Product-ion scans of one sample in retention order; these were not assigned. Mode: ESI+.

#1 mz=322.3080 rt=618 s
M/Z;RelativeIntensity
322.3078;100
217.0002;17
162.0867;16
121.1012;16
320.1651;14
131.0864;14
136.0743;14
265.1893;14
235.0943;14
151.1076;14
180.1406;13
241.1221;13
276.2048;13
97.0620;13
159.1139;13
264.2287;12
224.0557;12
282.1739;11

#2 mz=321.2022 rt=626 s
M/Z;RelativeIntensity
139.0965;100
319.1725;80
201.1025;74
251.0862;68
128.0500;67
214.1152;65
302.1311;63
97.0485;62
163.1364;60
99.0147;59
201.1561;55
135.1138;54
305.1345;53
188.1307;52
139.0730;50
277.1609;50
202.1159;46
263.1477;41

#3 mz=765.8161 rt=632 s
M/Z;RelativeIntensity
480.5116;100
184.0698;42
481.5154;35
482.5216;13
164.0036;11
286.3118;9
185.0731;7
126.0154;6
457.2517;6
160.0885;5
341.3517;5
491.4345;5
522.6626;4
763.5956;4
289.2034;4
269.1212;4
163.0956;4
542.4902;4

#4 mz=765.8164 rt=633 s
M/Z;RelativeIntensity
480.5138;100
481.5141;48
184.0702;46
185.0784;26
164.0090;11
286.3090;10
482.5188;9
120.9700;9
441.2236;8
168.0658;8
186.0780;8
447.4045;7
125.0043;7
107.0480;7
395.3496;7
506.2141;7
158.9635;6
497.2592;6

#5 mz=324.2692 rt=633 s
M/Z;RelativeIntensity
324.2679;100
112.0194;10
99.0126;8
210.9979;8
173.1367;7
177.1647;7
159.1240;7
211.1250;6
50.0081;6
97.0660;6
199.1028;6
126.0342;5
146.0771;5
322.3164;5
268.3161;5
252.1801;5
283.1566;5
110.0823;5

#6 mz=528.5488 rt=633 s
M/Z;RelativeIntensity
525.6026;100
528.5488;85
526.6052;37
254.2836;21
286.3125;18
283.3163;16
198.2244;13
526.5343;13
525.6786;12
258.2811;11
103.0607;10
257.1482;10
483.4017;10
269.2935;9
149.1275;9
411.3738;9
105.0028;8
124.0880;8

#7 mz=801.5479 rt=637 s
M/Z;RelativeIntensity
801.5481;100
184.0695;22
523.5972;9
741.5298;8
522.6018;7
798.5930;6
462.2884;6
598.5951;6
382.2919;5
282.1703;5
538.5884;5
157.1215;5
125.1286;5
619.5884;5
622.6006;5
165.1072;5
165.1583;5
381.2936;5

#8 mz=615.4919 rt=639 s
M/Z;RelativeIntensity
615.4939;100
321.2398;43
481.5144;26
136.0839;14
297.9112;13
336.3216;12
480.5213;12
613.5903;12
612.6285;11
138.0986;10
124.0910;10
259.2457;9
613.5452;9
307.1501;9
613.6436;9
170.1512;8
559.5950;8
334.2617;8

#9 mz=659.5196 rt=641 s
M/Z;RelativeIntensity
659.5195;100
656.4926;27
657.4979;27
375.3037;15
487.5134;13
125.0884;12
302.3338;12
253.1496;12
321.2354;12
150.0875;11
289.2735;11
124.0862;11
657.5421;11
361.1590;11
148.0850;10
154.1354;10
233.2290;10
316.9659;10

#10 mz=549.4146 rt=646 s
M/Z;RelativeIntensity
282.3124;100
549.4116;71
355.2821;66
492.5501;65
546.4834;58
547.4277;56
547.5873;42
226.2576;39
254.2855;38
127.1092;38
377.2723;36
155.1419;35
266.2820;34
356.2839;33
510.5601;29
162.0504;29
296.2581;26
154.1040;25

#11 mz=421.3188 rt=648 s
M/Z;RelativeIntensity
421.3195;100
183.0877;22
419.2544;20
419.3450;18
284.2945;15
137.1339;11
321.1429;11
298.3315;11
138.0643;11
290.1543;10
375.2472;10
333.1340;10
172.1651;10
253.1030;10
332.3398;10
373.2435;10
167.0417;9
206.0862;9

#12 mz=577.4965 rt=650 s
M/Z;RelativeIntensity
577.4957;100
520.5776;51
284.2883;42
282.2809;41
254.2463;34
296.3311;33
310.3076;29
280.2905;27
256.2617;26
254.2872;26
312.2595;24
127.1516;23
233.1478;23
113.1296;22
481.5117;22
402.3652;22
284.2517;21
535.3923;21

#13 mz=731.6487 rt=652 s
M/Z;RelativeIntensity
184.0717;100
731.6486;14
489.4970;10
729.6440;10
591.5387;9
729.6064;9
193.1095;7
313.2666;7
132.1021;6
233.1269;6
325.1564;6
590.5595;6
729.6962;6
142.1682;6
124.9987;6
185.0751;6
204.0849;6
266.1748;6

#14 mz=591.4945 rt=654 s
M/Z;RelativeIntensity
264.2663;100
591.4971;37
589.4763;16
531.4731;13
252.2654;12
265.2695;10
529.4214;9
589.4403;9
282.2767;9
575.5718;9
312.3164;7
109.1021;7
327.3424;7
296.2881;7
588.9747;6
272.9238;6
135.1136;6
519.4672;6

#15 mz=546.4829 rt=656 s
M/Z;RelativeIntensity
546.4808;100
544.5352;46
543.4702;23
544.4743;23
254.2801;19
543.5171;19
111.1148;18
338.3016;18
120.9655;17
205.1534;17
305.1472;16
501.4427;16
283.2416;16
193.0066;16
310.2717;15
293.2703;15
507.4257;15
531.5337;15

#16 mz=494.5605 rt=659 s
M/Z;RelativeIntensity
422.3960;100
494.5598;58
124.1086;39
244.2595;24
492.5471;22
404.3893;19
254.2800;18
255.2887;17
272.2850;17
254.2412;15
478.4639;14
268.2956;14
423.3929;13
282.3073;12
241.2720;11
240.2617;11
140.1431;11
308.3704;11

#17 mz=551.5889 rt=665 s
M/Z;RelativeIntensity
282.3131;100
492.5461;70
270.2765;66
311.2914;53
254.2823;33
464.5161;30
283.3132;30
268.2956;29
296.3269;19
266.2816;18
264.3160;17
535.5677;16
284.2859;16
283.2603;16
510.5681;15
549.5677;14
312.3051;13
254.2522;13

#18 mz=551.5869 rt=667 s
M/Z;RelativeIntensity
311.2892;100
492.5490;53
282.3131;52
254.2806;47
268.2994;37
510.5662;31
270.2770;28
493.5527;26
548.5865;21
511.5739;20
240.2635;19
283.2556;18
298.3095;18
242.2804;17
264.2686;16
286.3085;15
97.1049;14
283.2886;14

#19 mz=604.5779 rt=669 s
M/Z;RelativeIntensity
604.5806;100
193.1241;30
466.5364;20
405.2922;17
177.1641;17
140.1388;16
283.2895;15
217.1020;15
282.2799;14
110.0716;14
239.0852;14
545.3978;14
594.9904;14
602.4738;14
602.6207;14
261.0770;14
267.2742;13
373.0232;13

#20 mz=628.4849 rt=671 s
M/Z;RelativeIntensity
560.4996;100
561.5034;33
562.5046;18
111.1163;8
626.5916;7
626.5342;6
314.2821;6
285.2106;6
321.2242;6
295.1119;6
351.2336;6
264.2625;5
478.3137;5
510.5532;5
375.3427;5
313.2658;5
588.1448;5
136.0764;5

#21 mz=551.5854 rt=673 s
M/Z;RelativeIntensity
282.3125;100
311.2892;49
492.5484;42
270.2810;37
254.2813;34
264.2611;29
464.5218;26
284.2580;17
298.3017;16
269.2969;16
268.2994;15
520.5758;12
255.2826;12
266.2812;12
283.3349;12
226.2522;11
510.5566;11
311.3849;10

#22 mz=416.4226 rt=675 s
M/Z;RelativeIntensity
416.4237;100
119.0579;12
163.0017;12
141.0680;11
240.9586;11
414.3754;10
165.1610;10
414.2400;8
124.0836;8
292.3016;8
231.1244;7
363.3242;7
135.1206;7
214.1224;7
291.2489;7
414.4212;7
125.0665;7
357.2039;7

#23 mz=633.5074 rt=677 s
M/Z;RelativeIntensity
633.5101;100
631.5797;24
264.2680;18
630.5842;15
562.4976;15
466.5630;13
357.7465;12
543.4972;12
90.9799;12
407.4107;12
277.2178;10
616.6011;10
629.4280;10
151.1473;10
226.9493;10
590.5560;10
269.3014;10
135.0056;9

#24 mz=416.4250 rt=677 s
M/Z;RelativeIntensity
416.4258;100
373.2024;9
414.3745;9
290.2567;8
366.4090;8
162.0974;8
178.1245;8
328.3085;7
373.0833;7
219.1382;7
401.0635;7
272.1341;6
331.1893;6
121.1016;6
373.2484;6
414.3255;6
247.1270;6
331.9314;6

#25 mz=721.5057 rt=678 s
M/Z;RelativeIntensity
685.4341;100
663.4502;56
607.3912;52
551.3201;49
664.4495;37
552.3331;28
467.5398;22
466.5346;17
184.0712;17
608.3987;15
719.5480;15
718.6087;14
719.8176;13
665.4571;11
521.3080;11
498.3849;10
185.1075;10
429.2743;10

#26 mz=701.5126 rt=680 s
M/Z;RelativeIntensity
701.5108;100
184.0985;53
685.5324;19
325.3219;12
633.6099;11
563.5978;10
185.0960;10
132.1229;9
560.5753;9
699.6715;8
267.3012;8
561.5778;8
699.1281;8
551.4117;8
562.5909;8
163.1169;7
607.5109;7
183.9547;7

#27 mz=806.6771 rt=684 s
M/Z;RelativeIntensity
144.1335;100
143.1012;34
144.1002;21
184.1011;17
148.1088;16
139.1075;14
139.1161;12
147.0704;11
145.1373;10
663.5491;10
147.1125;9
141.1231;8
146.0769;7
132.1211;7
142.1538;7
146.1134;7
273.0602;7
140.9971;6

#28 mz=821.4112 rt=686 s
M/Z;RelativeIntensity
162.1019;100
686.4317;63
156.1104;49
685.4413;48
160.0426;33
161.1069;30
158.0479;27
155.0815;26
156.1351;24
162.0492;23
160.1324;22
184.0708;22
157.0939;19
158.1194;18
161.0791;17
399.3710;17
184.0946;15
153.0981;15

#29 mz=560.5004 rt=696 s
M/Z;RelativeIntensity
560.5009;100
558.5575;19
557.5837;8
303.2892;4
558.5023;4
195.1005;4
208.1286;4
280.2568;4
283.2835;4
132.1051;4
124.0857;3
308.2498;3
195.1255;3
513.4135;3
290.2013;3
391.4142;3
558.4502;3
286.3063;3

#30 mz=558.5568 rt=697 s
M/Z;RelativeIntensity
558.5569;100
556.5707;16
124.0842;13
150.0658;11
295.1529;10
517.5091;10
125.0708;10
231.1331;10
310.2457;9
297.2764;9
393.3987;9
132.0988;9
343.2157;9
240.2613;8
542.5031;8
195.1225;8
418.3026;8
270.2731;8

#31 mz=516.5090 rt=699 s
M/Z;RelativeIntensity
514.5318;100
513.5704;21
212.2323;14
511.1585;12
258.2774;11
473.3481;9
257.2943;9
264.2619;9
251.1231;9
120.9610;8
222.1223;8
270.3192;8
286.3068;8
514.3862;8
121.1031;8
255.2797;8
287.3159;8
361.1139;7

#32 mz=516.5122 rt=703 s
M/Z;RelativeIntensity
514.5335;100
254.2455;28
513.5778;25
516.5167;24
287.3141;18
240.2686;15
282.2781;14
280.2580;14
270.3055;13
263.2353;13
416.3593;13
233.2183;13
242.1830;13
109.0942;13
307.1595;13
262.2492;12
269.2948;12
95.0858;12

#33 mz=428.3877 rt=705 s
M/Z;RelativeIntensity
428.3877;100
123.1181;14
426.4593;13
110.0618;12
109.1045;12
155.1572;12
409.7692;12
152.1460;11
380.3485;11
391.3565;11
297.2172;10
258.2695;10
315.2286;10
172.1759;10
173.1659;10
124.0839;10
272.3109;9
392.3128;9

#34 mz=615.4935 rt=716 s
M/Z;RelativeIntensity
615.4934;100
124.0891;31
613.4966;28
420.1096;28
613.6569;26
579.5222;23
362.3011;20
289.2129;19
97.0775;19
381.1420;19
133.0670;18
239.2269;18
123.0900;18
557.4518;18
569.5367;18
167.9881;17
298.3033;17
117.0575;16

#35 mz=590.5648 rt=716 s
M/Z;RelativeIntensity
590.5693;100
282.3161;28
270.2730;23
494.5401;16
301.1254;15
249.2114;14
348.3317;14
261.0291;14
323.1795;13
527.4536;13
587.4070;13
121.0988;13
587.6143;13
588.5481;13
334.2843;12
385.0954;12
279.1925;12
286.3026;12

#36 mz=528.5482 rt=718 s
M/Z;RelativeIntensity
528.5449;100
526.5829;54
525.5833;41
526.5376;30
507.5679;19
226.2448;19
526.6386;19
436.4819;19
493.5605;16
481.3893;16
311.1541;16
282.3127;15
263.2347;15
233.1813;14
142.0971;14
245.1926;14
201.1560;13
186.2187;13

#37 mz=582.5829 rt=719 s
M/Z;RelativeIntensity
582.5838;100
520.5840;56
298.3074;44
282.3090;39
580.5917;28
311.2918;27
536.5844;27
522.5950;24
312.2928;23
521.5867;20
469.4953;19
493.5476;18
286.3059;17
539.5823;16
268.3003;15
265.2805;14
109.0712;14
450.5055;14

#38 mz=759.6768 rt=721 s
M/Z;RelativeIntensity
184.0720;100
759.6819;24
185.0720;16
757.6550;14
757.5543;9
163.0015;8
411.1613;8
151.0831;7
186.0718;7
281.8398;7
225.1847;7
251.1959;7
541.5592;7
156.1338;7
226.9512;6
168.1094;6
225.0714;6
494.5847;6

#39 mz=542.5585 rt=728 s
M/Z;RelativeIntensity
539.5917;100
540.5488;92
540.5950;43
542.5645;18
521.5803;18
287.3095;12
282.3137;10
286.3081;9
283.3157;8
284.3154;7
522.5911;7
540.6807;5
540.8224;5
174.1270;4
258.2792;4
269.3039;4
137.1339;4
536.8975;4

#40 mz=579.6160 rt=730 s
M/Z;RelativeIntensity
537.5754;100
536.5745;96
298.3068;68
311.2910;60
256.2586;40
576.5410;38
492.5391;35
520.5803;31
296.3297;26
521.5865;23
294.2789;21
70.0960;21
310.7359;20
353.2427;20
284.3112;19
177.1616;19
334.1642;19
179.9748;18

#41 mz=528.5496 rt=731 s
M/Z;RelativeIntensity
528.5502;100
526.5347;48
525.5862;39
282.3127;32
526.5549;30
526.5625;29
254.2842;27
255.2912;23
283.3106;22
524.5880;20
165.0900;16
226.2488;15
130.0986;15
272.2928;14
295.1404;13
466.5540;13
509.5621;13
118.0863;12

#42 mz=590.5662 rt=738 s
M/Z;RelativeIntensity
590.5601;100
588.5339;71
308.2950;43
325.3173;32
307.3044;25
494.5654;21
324.1812;18
134.0918;17
284.2915;15
142.0873;15
308.3614;15
97.0913;14
136.0904;14
326.3233;14
309.2881;14
149.1273;13
210.9573;13
290.2520;13

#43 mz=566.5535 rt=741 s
M/Z;RelativeIntensity
264.2674;100
265.2696;29
282.2762;21
252.2672;21
282.3114;11
311.2888;8
268.2960;7
283.3183;6
254.2782;6
564.5144;6
121.0993;6
284.2925;5
564.6073;5
283.2823;4
236.2368;4
308.2944;4
254.2429;4
520.5791;4

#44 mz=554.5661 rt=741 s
M/Z;RelativeIntensity
554.5645;100
282.3133;37
254.2818;30
534.5612;26
268.2958;25
494.5576;25
492.5471;21
552.6018;18
258.2782;15
510.5557;13
266.2720;12
240.2680;12
552.5627;12
226.2533;11
283.3143;11
507.5775;11
264.2663;11
296.3236;10

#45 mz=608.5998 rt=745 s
M/Z;RelativeIntensity
264.2651;100
282.3126;95
606.6540;80
605.5814;79
606.5637;68
492.5465;52
608.5973;52
286.3065;49
494.5696;45
252.2696;44
230.1342;44
301.2124;42
283.3213;40
296.3016;40
590.5735;40
536.5714;40
165.1075;38
382.3820;38

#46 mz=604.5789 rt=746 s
M/Z;RelativeIntensity
604.5749;100
601.5118;24
111.1149;19
207.1058;18
602.5596;18
135.1204;17
124.0834;17
321.2384;16
340.3453;15
445.3038;15
139.0351;14
166.1535;13
545.4612;13
330.3633;13
183.1724;13
347.2345;13
494.5760;13
503.4439;13

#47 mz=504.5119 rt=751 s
M/Z;RelativeIntensity
504.5115;100
501.3679;16
188.0649;14
363.2482;12
123.1199;12
502.5005;12
190.0987;12
393.2177;12
322.3478;12
133.0855;11
256.2944;11
297.0997;11
319.2252;11
280.2635;11
333.2606;11
445.3503;11
379.1657;11
461.3925;11

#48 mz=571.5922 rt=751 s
M/Z;RelativeIntensity
311.2911;100
571.5884;32
312.2948;22
283.2563;22
568.5793;17
266.2748;16
282.2761;12
265.2677;9
284.2862;8
300.2950;8
253.2672;8
261.1130;7
464.5100;7
324.3676;7
268.3029;7
175.1198;7
329.1542;7
394.4565;7

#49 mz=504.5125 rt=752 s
M/Z;RelativeIntensity
504.5118;100
149.1349;18
256.2677;14
242.2876;12
245.2207;12
502.5008;12
165.1612;12
163.1085;12
196.8653;12
241.2675;12
457.3599;11
284.2956;11
239.0893;11
243.0804;10
280.2607;10
256.2948;10
286.3136;10
375.2243;10

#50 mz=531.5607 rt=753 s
M/Z;RelativeIntensity
531.5620;100
529.5547;20
529.3471;15
149.1260;14
361.3304;14
462.3761;13
207.0978;13
191.0294;13
399.3922;12
460.4886;12
265.1411;12
311.2137;12
529.4381;12
123.0804;11
189.1655;11
198.0777;11
262.2100;11
105.0664;11

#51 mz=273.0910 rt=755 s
M/Z;RelativeIntensity
230.1364;100
217.1026;25
231.1353;23
215.1326;22
150.0652;21
232.1197;20
229.1260;19
156.0768;19
134.1080;18
107.0604;18
189.0996;17
254.1221;17
148.9793;17
271.1566;15
148.0833;14
187.0902;14
188.1113;14
156.1314;14

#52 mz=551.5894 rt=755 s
M/Z;RelativeIntensity
282.3127;100
493.5524;67
492.5496;63
264.2644;50
254.2827;49
268.2967;40
506.5614;38
464.5134;34
269.3029;32
551.5916;31
494.5622;31
283.3173;28
495.5717;26
265.2717;25
270.3075;24
226.2511;24
507.5627;23
549.5840;19

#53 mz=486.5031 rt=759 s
M/Z;RelativeIntensity
486.5002;100
484.5283;18
484.4867;18
133.0994;17
106.0733;15
281.3066;14
328.2284;13
353.7784;13
125.1000;13
483.4065;12
349.3724;11
135.1207;11
315.1822;11
247.0389;11
301.1400;11
147.0351;10
119.0818;10
296.2950;10

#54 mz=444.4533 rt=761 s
M/Z;RelativeIntensity
444.4538;100
399.2882;12
223.1430;9
191.0620;9
343.2198;9
170.0534;9
386.2281;9
121.0596;8
167.0492;8
141.1198;8
387.1898;8
119.0470;8
135.1159;8
165.1022;7
339.2243;7
376.0867;7
131.9618;6
279.2627;6

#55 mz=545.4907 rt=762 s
M/Z;RelativeIntensity
545.4904;100
543.5662;13
542.5312;6
264.2672;6
120.9686;4
425.4167;4
95.0845;4
292.2952;4
120.0078;4
164.1282;4
304.2427;4
543.4359;4
282.2788;4
315.2283;3
169.0390;3
216.9156;3
195.0053;3
252.2626;3

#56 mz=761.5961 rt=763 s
M/Z;RelativeIntensity
184.0708;100
494.5695;28
759.6833;26
495.5722;14
761.6005;13
759.6320;9
466.5148;9
267.1357;8
699.6733;8
252.1426;7
497.3308;7
539.5912;7
125.0089;6
758.5424;6
125.1289;6
545.4954;6
172.0688;6
281.0434;6

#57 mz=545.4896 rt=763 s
M/Z;RelativeIntensity
545.4906;100
543.5652;8
543.4384;7
542.5561;6
254.2776;6
223.0927;5
120.9634;5
433.1101;5
196.0042;4
282.2728;4
297.3055;4
240.2648;4
319.3106;4
244.0637;4
541.4210;4
124.0858;4
188.0678;4
264.2717;4

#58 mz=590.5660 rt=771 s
M/Z;RelativeIntensity
590.5662;100
262.2539;26
588.5319;26
326.3256;25
588.6017;23
587.5239;20
308.2895;20
494.5639;16
315.3574;14
325.3203;14
385.1768;14
262.1187;14
484.4234;13
243.2933;13
252.1067;13
282.2331;13
166.0636;12
268.0808;12

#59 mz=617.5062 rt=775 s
M/Z;RelativeIntensity
617.5058;100
615.5580;15
123.0376;10
118.0874;7
305.2051;7
496.5559;7
164.1448;6
247.2069;6
271.2341;6
403.4319;6
557.4799;6
338.3662;6
559.5254;6
223.0170;6
555.5804;6
176.0645;6
256.2866;6
306.2792;6

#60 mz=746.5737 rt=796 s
M/Z;RelativeIntensity
184.0706;100
709.3777;13
605.5487;13
606.5562;10
185.0705;10
395.9021;6
602.5233;6
186.0742;5
308.2946;5
710.3773;5
125.0084;4
684.4810;4
744.6113;4
158.0971;4
245.2197;3
381.2892;3
162.9581;3
543.5031;3

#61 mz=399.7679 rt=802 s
M/Z;RelativeIntensity
339.2195;100
184.0704;70
321.2038;53
322.2160;37
255.9997;34
371.2525;28
370.2403;26
248.9005;23
331.2128;22
357.2294;21
340.2163;21
266.9146;19
296.0900;18
250.9505;18
377.1056;17
257.1355;17
214.9147;17
358.7425;16

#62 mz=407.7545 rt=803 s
M/Z;RelativeIntensity
184.0726;100
264.2633;61
295.1922;53
355.1923;41
313.2055;40
335.1707;27
214.9107;24
333.2518;22
311.1662;21
237.9886;21
337.1826;20
202.1129;19
333.1703;19
329.1712;19
331.2164;19
355.8229;19
375.0817;18
332.9760;17

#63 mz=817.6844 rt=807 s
M/Z;RelativeIntensity
184.0700;100
643.7200;12
610.8021;10
185.0812;8
650.6943;8
725.9648;7
625.1483;7
572.2953;7
617.1911;7
160.0933;7
200.0154;7
104.1026;7
718.9064;7
796.6611;7
244.9090;7
711.7816;6
122.0568;6
686.1552;6

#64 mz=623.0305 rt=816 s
M/Z;RelativeIntensity
540.0009;100
415.9645;46
623.0321;39
443.9421;35
226.9365;35
373.9733;34
317.9763;30
452.4139;30
410.8110;29
561.3718;29
149.0303;27
386.8107;27
424.2483;24
496.8513;24
477.9839;24
584.3046;24
431.9978;22
466.8147;22

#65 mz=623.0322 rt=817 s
M/Z;RelativeIntensity
623.0358;100
125.9908;36
479.9939;32
376.7965;30
496.7892;30
556.3993;30
291.1945;29
466.8747;29
477.9838;28
351.9443;27
151.1491;25
393.9580;24
478.9865;24
621.3220;24
231.1092;23
314.8043;23
429.0442;23
299.1971;22

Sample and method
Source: Homo sapiens
Acquired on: maXis
Clinical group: cystic fibrosis
Dose: pH 5.5
Material: cystic fibrosis sputum
Treatment: culture in medium at set pH
Project: WinCF pH Experiment Dec 2015
